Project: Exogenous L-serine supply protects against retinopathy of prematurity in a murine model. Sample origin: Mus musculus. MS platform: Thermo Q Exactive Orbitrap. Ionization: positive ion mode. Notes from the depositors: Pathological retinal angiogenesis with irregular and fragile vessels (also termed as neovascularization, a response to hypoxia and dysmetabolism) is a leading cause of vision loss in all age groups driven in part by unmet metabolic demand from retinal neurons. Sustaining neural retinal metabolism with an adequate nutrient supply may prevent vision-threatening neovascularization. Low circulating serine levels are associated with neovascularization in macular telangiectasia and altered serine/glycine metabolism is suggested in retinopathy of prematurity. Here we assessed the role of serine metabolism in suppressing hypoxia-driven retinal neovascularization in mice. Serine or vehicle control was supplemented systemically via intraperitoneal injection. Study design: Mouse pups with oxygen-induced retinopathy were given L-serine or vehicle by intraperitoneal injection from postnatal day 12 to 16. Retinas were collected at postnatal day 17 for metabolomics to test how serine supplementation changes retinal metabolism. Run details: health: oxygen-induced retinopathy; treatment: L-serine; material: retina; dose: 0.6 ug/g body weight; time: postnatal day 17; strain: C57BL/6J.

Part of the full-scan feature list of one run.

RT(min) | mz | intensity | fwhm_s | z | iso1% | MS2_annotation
11.43 | 148.0927 | 7.2e5 | 18 | - | - |
11.43 | 198.0881 | 5.8e5 | 12 | 1 | 6 |
11.43 | 148.0264 | 5.6e5 | 6 | - | - |
11.43 | 259.0584 | 4.8e5 | 13 | - | - |
11.43 | 509.0872 | 3.8e5 | 13 | 1 | 14 |
11.43 | 876.1074 | 3.6e5 | 17 | 1 | 30 |
11.45 | 126.0477 | 1.4e6 | 12 | 1 | 3 |
11.45 | 125.9962 | 1.2e6 | 8 | 1 | 4 |
11.45 | 127.0187 | 4.7e5 | 18 | - | - |
11.45 | 175.0706 | 3.5e5 | 14 | 1 | 9 |
11.49 | 191.1018 | 1.5e6 | 12 | 1 | 7 |
11.51 | 148.0930 | 3.7e5 | 8 | - | - |
11.53 | 120.0655 | 1.1e7 | 10 | 1 | 4 |
11.53 | 134.0444 | 6.3e6 | 15 | 1 | 4 |
11.53 | 212.0422 | 3.7e6 | 10 | 1 | 3 |
11.53 | 74.0605 | 2.9e6 | 10 | 1 | 2 |
11.53 | 88.0397 | 1.1e6 | 15 | 1 | 3 |
11.53 | 132.0764 | 4.1e5 | 12 | - | - |
11.53 | 116.0343 | 3.9e5 | 14 | - | - |
11.55 | 125.0760 | 8.6e5 | 12 | - | - |
11.60 | 170.0917 | 6.8e6 | 13 | 1 | 6 |
11.60 | 405.0082 | 4.4e5 | 12 | 1 | 8 |
11.62 | 229.1174 | 4.0e5 | 63 | - | - |
11.64 | 90.0553 | 5.1e6 | 10 | 1 | 3 |
11.66 | 104.0707 | 8.0e6 | 12 | 1 | 4 |
11.68 | 86.0604 | 4.9e6 | 12 | 1 | 4 |
11.68 | 162.1488 | 1.2e6 | 5 | - | - |
11.68 | 114.0550 | 5.1e5 | 10 | - | - |
11.70 | 132.0652 | 3.9e7 | 12 | 1 | 6 |
11.70 | 144.0652 | 2.3e6 | 12 | - | - |
11.73 | 162.0736 | 3.0e6 | 5 | 1 | 12 | C6H12NO4+
11.73 | 76.0762 | 4.8e5 | 17 | - | - |
11.77 | 98.0603 | 3.7e5 | 12 | - | - |
11.79 | 102.0915 | 4.4e6 | 12 | 1 | 4 |
11.79 | 85.0289 | 4.1e5 | 12 | - | - |
11.81 | 162.1117 | 7.2e8 | 13 | 1 | 8 |
11.81 | 163.1091 | 2.0e6 | 13 | 1 | 11 |
11.83 | 103.0392 | 1.0e6 | 13 | - | - |
11.83 | 163.1524 | 4.6e5 | 14 | - | - |
11.86 | 146.1172 | 4.6e6 | 12 | 1 | 6 |
11.86 | 261.1436 | 4.1e5 | 12 | - | - |
11.88 | 230.0949 | 1.5e6 | 9 | 1 | 12 | C9H16N3O2S+
11.88 | 162.1510 | 4.6e5 | 10 | - | - |
11.88 | 87.0444 | 3.7e5 | 12 | - | - |
11.88 | 245.1123 | 3.6e5 | 9 | - | - |
11.90 | 205.0811 | 3.8e6 | 8 | 1 | 7 | Glutamylglycine, C7H12N2O5 [M+H]+
11.90 | 156.0764 | 6.3e5 | 18 | - | - |
11.92 | 276.1179 | 7.5e6 | 8 | 1 | 9 | C10H18N3O6+
11.95 | 231.1443 | 5.1e5 | 10 | - | - |
11.95 | 94.0623 | 3.7e5 | 7 | - | - |
11.97 | 132.1034 | 5.2e6 | 4 | - | - |
11.97 | 231.1694 | 3.9e5 | 11 | - | - |
12.01 | 131.6553 | 5.0e5 | 15 | - | - |
12.03 | 90.0553 | 2.3e7 | 19 | 1 | 3 |
12.03 | 132.0485 | 8.2e6 | 7 | 1 | 5 |
12.03 | 87.0790 | 6.0e5 | 8 | - | - |
12.03 | 132.4993 | 4.6e5 | 15 | - | - |
12.06 | 133.0734 | 9.4e6 | 16 | - | - |
12.06 | 263.1452 | 8.0e6 | 11 | 1 | 8 |
12.06 | 114.0662 | 8.0e6 | 16 | 1 | 4 |
12.06 | 154.0581 | 3.4e5 | 10 | - | - |
12.08 | 132.0763 | 9.3e8 | 16 | 1 | 4 | C4H10N3O2+
12.08 | 87.0557 | 3.9e5 | 13 | - | - |
12.10 | 72.0558 | 3.7e5 | 16 | - | - |
12.12 | 132.0490 | 7.6e6 | 8 | - | - |
12.15 | 132.1040 | 7.4e6 | 8 | 1 | 5 |
12.15 | 87.0790 | 4.6e5 | 8 | - | - |
12.15 | 134.0767 | 3.6e5 | 17 | - | - |
12.17 | 169.0577 | 5.3e5 | 8 | - | - |
12.17 | 147.1077 | 4.3e5 | 16 | - | - |
12.17 | 130.0762 | 3.4e5 | 13 | - | - |
12.19 | 101.0712 | 6.9e5 | 14 | - | - |
12.19 | 148.0730 | 4.0e5 | 10 | - | - |
12.21 | 147.0759 | 6.4e7 | 12 | 1 | 5 |
12.21 | 130.0497 | 5.0e7 | 12 | 1 | 4 |
12.21 | 84.0448 | 1.6e7 | 12 | 1 | 4 |
12.21 | 229.1538 | 1.0e6 | 13 | - | - | C11H21N2O3+
12.21 | 133.0603 | 6.0e5 | 16 | - | - |
12.25 | 147.0434 | 5.6e5 | 13 | - | - |
12.25 | 130.0226 | 4.8e5 | 13 | - | - |
12.25 | 132.1012 | 3.5e5 | 13 | - | - |
12.27 | 233.9139 | 3.3e5 | 26 | - | - |
12.30 | 144.9818 | 3.9e6 | 31 | - | - |
12.30 | 168.0431 | 2.2e6 | 9 | 1 | 2 |
12.30 | 132.0495 | 9.5e5 | 9 | - | - |
12.30 | 124.0868 | 3.4e5 | 34 | - | - |
12.32 | 110.0271 | 8.7e6 | 9 | 1 | 2 |
12.32 | 92.0168 | 6.5e5 | 9 | - | - |
12.34 | 129.0657 | 1.7e7 | 11 | 1 | 4 |
12.34 | 217.1287 | 3.7e6 | 11 | 1 | 7 |
12.34 | 83.0608 | 3.0e6 | 11 | 1 | 3 |
12.34 | 241.1537 | 1.3e6 | 16 | 1 | 15 | C12H21N2O3+
12.39 | 118.0792 | 7.3e5 | 8 | - | - |
12.39 | 112.0506 | 3.7e5 | 11 | - | - |
12.41 | 489.1132 | 1.0e6 | 8 | 1 | 14 | C14H27N4O11P2+
12.43 | 120.0655 | 3.2e5 | 39 | - | - |
12.45 | 132.1036 | 9.9e5 | 12 | - | - |
12.47 | 350.1545 | 1.4e6 | 10 | 1 | 15 |
12.47 | 132.0489 | 8.3e5 | 18 | - | - |
12.50 | 305.0967 | 9.3e6 | 9 | 1 | 10 |
